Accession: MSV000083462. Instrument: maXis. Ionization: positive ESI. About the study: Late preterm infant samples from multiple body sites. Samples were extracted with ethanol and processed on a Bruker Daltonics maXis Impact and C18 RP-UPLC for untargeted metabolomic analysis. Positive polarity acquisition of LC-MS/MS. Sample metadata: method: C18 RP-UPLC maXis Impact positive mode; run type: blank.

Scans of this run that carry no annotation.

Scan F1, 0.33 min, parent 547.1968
LOW ABUNDANCE (≤ 10 %)	339.1126,337.0490,283.0322,234.0826
LESS ABUNDANT (10–40 %)	338.1071,233.0795
ABUNDANT (> 40 %)	337.1055

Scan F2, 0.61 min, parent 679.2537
LOW ABUNDANCE (≤ 10 %)	622.0245,367.1438,339.1125,338.1110,337.0349
LESS ABUNDANT (10–40 %)	366.1393
ABUNDANT (> 40 %)	365.1369,337.1048

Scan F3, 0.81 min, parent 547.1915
LOW ABUNDANCE (≤ 10 %)	339.1119,234.0783
LESS ABUNDANT (10–40 %)	338.1102,233.0805
ABUNDANT (> 40 %)	337.1056

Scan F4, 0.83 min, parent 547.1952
LOW ABUNDANCE (≤ 10 %)	339.1141,234.0822
LESS ABUNDANT (10–40 %)	338.1086,233.0796
ABUNDANT (> 40 %)	337.1045

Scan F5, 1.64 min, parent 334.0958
LOW ABUNDANCE (≤ 10 %)	215.0253,106.0364,95.0477
LESS ABUNDANT (10–40 %)	150.0622,105.0325
ABUNDANT (> 40 %)	149.0596

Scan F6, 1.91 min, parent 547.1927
LOW ABUNDANCE (≤ 10 %)	407.0541,339.1094,234.0769
LESS ABUNDANT (10–40 %)	338.1089,233.0803
ABUNDANT (> 40 %)	337.1051

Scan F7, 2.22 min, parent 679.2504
LOW ABUNDANCE (≤ 10 %)	622.0318,367.1432,339.1045,338.1086
LESS ABUNDANT (10–40 %)	366.1394
ABUNDANT (> 40 %)	365.1368,337.1052

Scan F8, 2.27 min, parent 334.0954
LOW ABUNDANCE (≤ 10 %)	215.0230,197.0155,150.0615,106.0367,77.0397
LESS ABUNDANT (10–40 %)	105.0331
ABUNDANT (> 40 %)	149.0599

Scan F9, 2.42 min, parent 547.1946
LOW ABUNDANCE (≤ 10 %)	339.1064
LESS ABUNDANT (10–40 %)	338.1093,233.0781
ABUNDANT (> 40 %)	337.1057

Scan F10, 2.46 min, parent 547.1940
LOW ABUNDANCE (≤ 10 %)	339.1145
LESS ABUNDANT (10–40 %)	338.1095,233.0784
ABUNDANT (> 40 %)	337.1053

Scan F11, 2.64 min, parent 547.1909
LOW ABUNDANCE (≤ 10 %)	339.1117,234.0856
LESS ABUNDANT (10–40 %)	338.1076,233.0777
ABUNDANT (> 40 %)	337.1054

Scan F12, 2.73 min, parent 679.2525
LOW ABUNDANCE (≤ 10 %)	622.0311,367.1442
LESS ABUNDANT (10–40 %)	366.1398,338.1087
ABUNDANT (> 40 %)	365.1368,337.1049

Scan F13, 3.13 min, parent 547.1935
LOW ABUNDANCE (≤ 10 %)	407.0556,234.0820
LESS ABUNDANT (10–40 %)	338.1068,233.0793
ABUNDANT (> 40 %)	337.1042

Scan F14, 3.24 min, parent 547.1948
LOW ABUNDANCE (≤ 10 %)	407.0486,365.1379,339.1096,267.0569,234.0844
LESS ABUNDANT (10–40 %)	338.1060,233.0780
ABUNDANT (> 40 %)	337.1049

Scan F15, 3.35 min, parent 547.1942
LOW ABUNDANCE (≤ 10 %)	407.0541,339.1151
LESS ABUNDANT (10–40 %)	338.1082,233.0784
ABUNDANT (> 40 %)	337.1053

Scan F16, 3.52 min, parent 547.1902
LOW ABUNDANCE (≤ 10 %)	339.1067,337.0092,234.0812,105.0323
LESS ABUNDANT (10–40 %)	338.1078,233.0791
ABUNDANT (> 40 %)	337.1045

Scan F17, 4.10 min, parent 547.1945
LOW ABUNDANCE (≤ 10 %)	407.0517,339.1096,337.0396,267.0518,149.0605
LESS ABUNDANT (10–40 %)	338.1061,233.0759
ABUNDANT (> 40 %)	337.1052

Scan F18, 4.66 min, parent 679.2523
LOW ABUNDANCE (≤ 10 %)	679.2524,652.2225,651.2194,366.1402,360.1817,360.0107,343.1537,315.1229,261.1109,163.0761,150.0629
LESS ABUNDANT (10–40 %)	623.0316,365.1361,338.1082,233.0785,149.0596
ABUNDANT (> 40 %)	622.0285,337.1049

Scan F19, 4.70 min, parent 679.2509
LOW ABUNDANCE (≤ 10 %)	367.1432,338.1101,337.0469
LESS ABUNDANT (10–40 %)	366.1409
ABUNDANT (> 40 %)	365.1367,337.1047

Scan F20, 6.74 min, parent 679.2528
LOW ABUNDANCE (≤ 10 %)	367.1441
LESS ABUNDANT (10–40 %)	366.1411,338.1070
ABUNDANT (> 40 %)	365.1372,337.1043

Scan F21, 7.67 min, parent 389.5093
LOW ABUNDANCE (≤ 10 %)	366.1387,360.0084,355.2818,343.1535,339.1111,315.1228,261.1113,233.0783,194.1171,163.0754,161.9698,124.0864,118.0855,115.9638
LESS ABUNDANT (10–40 %)	365.1359,338.1083,149.0597
ABUNDANT (> 40 %)	337.1049

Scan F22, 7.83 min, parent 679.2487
LOW ABUNDANCE (≤ 10 %)	677.4561,367.1419
LESS ABUNDANT (10–40 %)	366.1387,338.1052
ABUNDANT (> 40 %)	365.1360,337.1042

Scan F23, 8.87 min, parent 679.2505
LOW ABUNDANCE (≤ 10 %)	367.1419,339.1120,338.1077,337.0553
LESS ABUNDANT (10–40 %)	366.1396
ABUNDANT (> 40 %)	365.1364,337.1048

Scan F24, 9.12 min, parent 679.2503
LOW ABUNDANCE (≤ 10 %)	677.4045,663.6433,646.6315,382.3884,367.1361,364.3615
LESS ABUNDANT (10–40 %)	645.6265,381.3861,366.1410,338.1079
ABUNDANT (> 40 %)	365.1362,337.1054

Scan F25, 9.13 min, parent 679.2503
LOW ABUNDANCE (≤ 10 %)	677.4046,663.6424,647.6339,646.6296,382.3905,368.1461,367.1418,365.0453,364.3590,339.1150,338.1104
LESS ABUNDANT (10–40 %)	645.6307,381.3836,366.1384
ABUNDANT (> 40 %)	365.1355,337.1055

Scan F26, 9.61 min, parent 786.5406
LOW ABUNDANCE (≤ 10 %)	337.1039
ABUNDANT (> 40 %)	786.5375

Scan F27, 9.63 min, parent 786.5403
LOW ABUNDANCE (≤ 10 %)	337.1104
ABUNDANT (> 40 %)	786.5400

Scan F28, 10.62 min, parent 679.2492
LOW ABUNDANCE (≤ 10 %)	677.4017,338.1064,290.8784,288.8792
LESS ABUNDANT (10–40 %)	366.1425
ABUNDANT (> 40 %)	365.1358,337.1058

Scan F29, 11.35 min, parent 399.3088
LOW ABUNDANCE (≤ 10 %)	352.6796,133.9771,116.9685
LESS ABUNDANT (10–40 %)	115.9638
ABUNDANT (> 40 %)	399.3080

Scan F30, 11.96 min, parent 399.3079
LOW ABUNDANCE (≤ 10 %)	117.9605
LESS ABUNDANT (10–40 %)	115.9635
ABUNDANT (> 40 %)	399.3077

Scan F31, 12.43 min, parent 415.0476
LOW ABUNDANCE (≤ 10 %)	415.0473,343.0271,284.0272,265.0161,239.9995,230.9959,220.9902,195.0106,194.9763,176.9973,168.9942,150.0651
LESS ABUNDANT (10–40 %)	283.0262,239.0008,212.9849,150.9830,105.0327
ABUNDANT (> 40 %)	149.0597
